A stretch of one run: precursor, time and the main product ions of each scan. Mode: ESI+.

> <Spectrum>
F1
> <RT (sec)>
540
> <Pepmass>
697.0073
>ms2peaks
* 97.068 [20]
* 117.093 [69]
* 157.108 [67]
* 175.137 [100]
* 186.126 [34]
* 233.176 [39]
* 255.158 [22]
* 313.205 [20]
* 331.210 [44]
* 337.110 [22]
* 371.251 [21]
* 389.257 [77]
* 447.301 [90]
* 448.304 [21]
* 505.341 [47]
* 506.347 [29]
* 561.356 [23]
* 563.388 [55]
* 621.426 [68]
* 622.435 [21]
* 679.468 [31]
* 680.479 [22]
* 684.460 [20]
* 694.464 [18]
* 695.438 [16]
* 695.484 [53]

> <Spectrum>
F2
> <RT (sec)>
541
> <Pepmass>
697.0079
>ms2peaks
* 87.046 [18]
* 115.078 [38]
* 117.093 [77]
* 157.105 [21]
* 175.137 [56]
* 186.125 [41]
* 215.146 [22]
* 233.176 [47]
* 255.160 [21]
* 313.206 [44]
* 331.214 [30]
* 337.112 [20]
* 371.245 [25]
* 389.259 [84]
* 390.259 [21]
* 447.299 [100]
* 448.308 [19]
* 487.338 [17]
* 505.340 [64]
* 506.346 [19]
* 563.385 [59]
* 564.391 [19]
* 621.429 [58]
* 679.472 [35]
* 693.462 [22]
* 694.479 [16]
* 695.408 [15]
* 695.484 [24]

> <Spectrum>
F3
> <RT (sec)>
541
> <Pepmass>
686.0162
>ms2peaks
* 115.077 [44]
* 117.093 [78]
* 157.106 [31]
* 157.125 [19]
* 175.135 [54]
* 186.125 [28]
* 233.178 [43]
* 255.160 [15]
* 313.202 [29]
* 331.214 [36]
* 371.249 [21]
* 387.244 [14]
* 389.256 [75]
* 390.258 [19]
* 429.286 [16]
* 447.298 [100]
* 487.331 [17]
* 503.325 [21]
* 505.342 [74]
* 506.349 [20]
* 561.368 [15]
* 563.382 [52]
* 564.387 [24]
* 603.421 [13]
* 621.429 [55]
* 622.432 [20]
* 679.472 [44]
* 680.469 [13]

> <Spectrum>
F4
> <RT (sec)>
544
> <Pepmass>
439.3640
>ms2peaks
* 111.119 [2]
* 121.104 [4]
* 123.119 [3]
* 133.102 [6]
* 135.118 [3]
* 137.133 [7]
* 147.114 [3]
* 149.100 [4]
* 163.114 [5]
* 173.140 [3]
* 174.137 [2]
* 175.151 [3]
* 189.167 [4]
* 213.165 [2]
* 233.152 [4]
* 233.190 [3]
* 287.241 [7]
* 301.222 [5]
* 311.274 [2]
* 421.346 [3]
* 437.344 [2]
* 439.364 [100]

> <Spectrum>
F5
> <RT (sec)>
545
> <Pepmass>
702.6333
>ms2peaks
* 365.140 [11]
* 384.330 [25]
* 385.334 [7]
* 401.360 [11]
* 665.607 [7]
* 698.980 [22]
* 699.485 [100]
* 699.987 [74]
* 700.488 [36]
* 700.992 [12]

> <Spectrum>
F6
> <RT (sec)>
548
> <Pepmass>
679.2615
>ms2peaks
* 115.077 [3]
* 117.092 [3]
* 337.109 [48]
* 338.115 [8]
* 365.140 [100]
* 366.144 [22]
* 381.389 [8]
* 645.638 [8]
* 646.639 [4]
* 677.455 [7]

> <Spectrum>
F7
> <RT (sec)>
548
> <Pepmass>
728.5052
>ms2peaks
* 115.073 [1]
* 117.092 [2]
* 175.137 [1]
* 233.180 [1]
* 313.203 [1]
* 331.215 [1]
* 337.112 [1]
* 365.150 [1]
* 389.255 [2]
* 447.297 [1]
* 505.348 [1]
* 563.386 [1]
* 603.419 [1]
* 621.433 [1]
* 680.470 [1]
* 724.471 [1]
* 724.975 [6]
* 725.411 [1]
* 725.500 [12]
* 725.840 [12]
* 725.984 [2]
* 726.172 [7]
* 726.506 [5]
* 726.830 [1]
* 728.506 [100]

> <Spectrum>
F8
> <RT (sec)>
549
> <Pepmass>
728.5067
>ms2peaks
* 117.093 [1]
* 157.102 [1]
* 175.134 [1]
* 215.147 [1]
* 331.210 [1]
* 389.259 [1]
* 447.299 [1]
* 505.340 [2]
* 563.384 [1]
* 621.426 [1]
* 679.477 [1]
* 680.475 [1]
* 724.978 [3]
* 725.500 [6]
* 725.839 [8]
* 725.974 [1]
* 726.178 [4]
* 726.492 [2]
* 726.856 [1]
* 728.507 [100]

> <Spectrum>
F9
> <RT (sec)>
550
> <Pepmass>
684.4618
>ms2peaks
* 87.046 [2]
* 115.077 [4]
* 117.092 [2]
* 231.158 [1]
* 295.013 [1]
* 337.114 [2]
* 338.108 [2]
* 339.108 [2]
* 365.136 [1]
* 366.146 [5]
* 367.150 [3]
* 381.391 [7]
* 382.391 [2]
* 387.235 [2]
* 445.280 [2]
* 447.291 [1]
* 505.347 [2]
* 645.639 [7]
* 646.642 [4]
* 661.465 [5]
* 661.954 [3]
* 662.463 [2]
* 679.471 [2]
* 680.468 [1]
* 680.945 [6]
* 681.450 [4]
* 681.949 [2]
* 684.462 [100]

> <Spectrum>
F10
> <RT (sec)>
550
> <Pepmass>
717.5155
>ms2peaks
* 99.083 [16]
* 115.077 [21]
* 117.093 [100]
* 157.106 [23]
* 157.124 [21]
* 175.135 [59]
* 186.125 [23]
* 215.148 [12]
* 233.178 [39]
* 313.201 [27]
* 331.215 [32]
* 371.246 [26]
* 389.255 [69]
* 390.258 [21]
* 438.297 [12]
* 447.300 [81]
* 448.301 [17]
* 487.330 [15]
* 503.323 [13]
* 505.342 [68]
* 506.344 [19]
* 561.374 [14]
* 563.383 [56]
* 564.389 [20]
* 621.428 [52]
* 622.433 [19]
* 679.469 [44]
* 680.470 [15]

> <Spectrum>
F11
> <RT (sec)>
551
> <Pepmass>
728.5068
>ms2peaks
* 115.076 [1]
* 117.092 [2]
* 175.135 [1]
* 186.122 [1]
* 233.177 [1]
* 331.214 [1]
* 389.254 [1]
* 447.303 [1]
* 505.339 [2]
* 563.385 [1]
* 621.422 [1]
* 679.474 [1]
* 724.974 [1]
* 725.503 [3]
* 725.839 [4]
* 726.175 [2]
* 726.503 [2]
* 728.507 [100]

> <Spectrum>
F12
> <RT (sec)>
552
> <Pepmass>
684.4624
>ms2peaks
* 100.109 [2]
* 115.078 [4]
* 117.093 [3]
* 295.018 [1]
* 313.023 [2]
* 337.110 [5]
* 338.112 [2]
* 339.116 [3]
* 364.366 [3]
* 365.141 [3]
* 366.141 [6]
* 367.145 [5]
* 381.390 [12]
* 382.403 [3]
* 387.240 [2]
* 505.346 [2]
* 563.385 [2]
* 621.429 [2]
* 645.638 [12]
* 646.643 [8]
* 647.639 [2]
* 661.458 [3]
* 661.956 [3]
* 662.466 [2]
* 680.945 [9]
* 681.454 [6]
* 681.952 [3]
* 684.463 [100]

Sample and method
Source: Homo sapiens
Mass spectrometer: maXis
Study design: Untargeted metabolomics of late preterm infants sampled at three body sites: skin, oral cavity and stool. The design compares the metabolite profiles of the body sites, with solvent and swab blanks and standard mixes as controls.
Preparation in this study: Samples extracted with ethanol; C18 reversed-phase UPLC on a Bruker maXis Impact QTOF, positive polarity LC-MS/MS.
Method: C18 RP-UPLC maXis Impact positive mode
Clinical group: healthy late preterm infant
Material: skin swab
MassIVE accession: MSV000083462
